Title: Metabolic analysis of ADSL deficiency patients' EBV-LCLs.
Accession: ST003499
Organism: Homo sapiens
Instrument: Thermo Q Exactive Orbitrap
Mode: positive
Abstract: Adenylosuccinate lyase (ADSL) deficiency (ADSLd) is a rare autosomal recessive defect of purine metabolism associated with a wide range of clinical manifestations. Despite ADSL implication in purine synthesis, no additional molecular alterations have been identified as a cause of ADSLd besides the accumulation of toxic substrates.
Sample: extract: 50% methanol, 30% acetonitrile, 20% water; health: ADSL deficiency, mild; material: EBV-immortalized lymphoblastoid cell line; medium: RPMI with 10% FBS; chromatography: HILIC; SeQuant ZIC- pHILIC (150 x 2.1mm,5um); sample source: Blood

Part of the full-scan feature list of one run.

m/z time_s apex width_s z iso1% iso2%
132.057 582 9.3e5 19 - - -
132.109 582 5.3e5 6 - - -
97.991 582 4.0e5 42 - - -
132.044 582 4.0e5 9 - - -
72.055 582 3.3e5 9 - - -
235.025 583 1.5e5 15 - - -
259.107 585 1.2e5 8 - - -
482.405 586 2.4e5 23 - - -
132.103 587 6.5e5 16 - - -
428.037 587 1.2e5 13 - - -
104.107 589 7.3e5 24 - - -
159.076 589 4.4e5 11 - - -
596.076 589 2.7e5 11 - - -
105.042 589 2.7e5 30 - - -
210.170 589 1.9e5 6 - - -
126.137 589 1.9e5 10 - - -
618.058 589 8.7e4 5 - - -
81.045 590 8.3e5 123 - - -
112.087 590 3.8e5 25 - - -
144.085 590 2.9e5 16 - - -
135.101 590 2.7e5 16 - - -
432.280 590 2.2e5 57 - - -
147.984 590 2.0e5 10 - - -
253.180 590 1.9e5 30 - - -
491.179 590 1.6e5 9 - - -
234.918 590 1.6e5 24 - - -
296.066 590 1.5e5 8 - - -
178.059 591 7.4e5 29 - - -
212.104 591 3.1e5 19 - - -
279.159 591 3.0e5 30 - - -
98.984 591 2.9e5 8 - - -
127.087 591 2.7e5 11 - - -
174.087 591 2.2e5 19 - - -
139.050 591 1.7e5 5 - - -
193.134 591 1.6e5 20 - - -
215.125 591 1.5e5 10 - - -
89.071 591 1.3e5 53 - - -
111.055 592 7.0e5 22 - - -
108.056 592 6.5e5 13 - - -
82.053 592 3.4e5 18 - - -
162.112 592 3.4e5 16 - - -
405.200 592 2.8e5 17 - - -
187.108 592 1.8e5 20 - - -
257.149 592 1.7e5 27 - - -
120.102 592 1.6e5 8 - - -
144.102 592 1.5e5 19 - - -
200.128 592 1.2e5 5 - - -
204.123 592 1.2e5 14 - - -
246.133 592 1.2e5 13 - - -
174.112 592 1.1e5 13 - - -
212.011 592 9.9e4 14 - - -
225.123 592 9.7e4 14 - - -
182.118 592 9.1e4 6 - - -
183.102 592 8.4e4 15 - - -
251.124 594 7.8e5 14 1 13 -
136.062 594 6.7e5 27 - - -
153.991 594 4.0e5 13 - - -
193.984 594 3.0e5 14 - - -
157.074 594 2.8e5 17 - - -
365.079 594 2.7e5 11 - - -
164.067 594 2.7e5 22 - - -
191.111 594 2.6e5 15 - - -
127.050 594 2.5e5 18 - - -
92.016 594 2.0e5 11 - - -
284.992 594 1.9e5 10 - - -
198.124 594 1.8e5 24 - - -
168.946 594 1.7e5 13 - - -
391.284 594 1.6e5 14 - - -
272.150 594 1.4e5 18 - - -
271.167 594 1.4e5 14 - - -
148.087 594 1.4e5 17 - - -
259.955 594 1.3e5 11 - - -
212.112 594 1.3e5 15 - - -
167.082 594 1.2e5 16 - - -
231.097 594 1.2e5 10 - - -
202.107 594 1.2e5 16 - - -
115.095 594 1.1e5 25 - - -
103.087 594 1.1e5 19 - - -
237.911 594 1.1e5 4 - - -
232.118 594 1.0e5 13 - - -
198.185 594 9.9e4 15 - - -
74.060 594 9.5e4 6 - - -
239.149 595 1.9e5 19 - - -
204.087 595 1.8e5 14 - - -
333.169 595 1.7e5 14 - - -
117.066 595 1.6e5 22 - - -
230.186 595 1.6e5 10 - - -
216.123 595 1.4e5 23 - - -
229.118 595 1.1e5 9 - - -
202.922 595 1.1e5 14 - - -
151.033 595 1.1e5 15 - - -
218.102 595 1.1e5 16 - - -
215.103 595 1.0e5 13 - - -
432.068 595 1.0e5 13 - - -
299.948 595 9.4e4 9 - - -
270.181 595 9.4e4 10 - - -
212.013 595 8.4e4 10 - - -
349.118 596 8.3e5 27 - - -
313.176 596 2.9e5 23 - - -
111.067 596 2.7e5 16 - - -
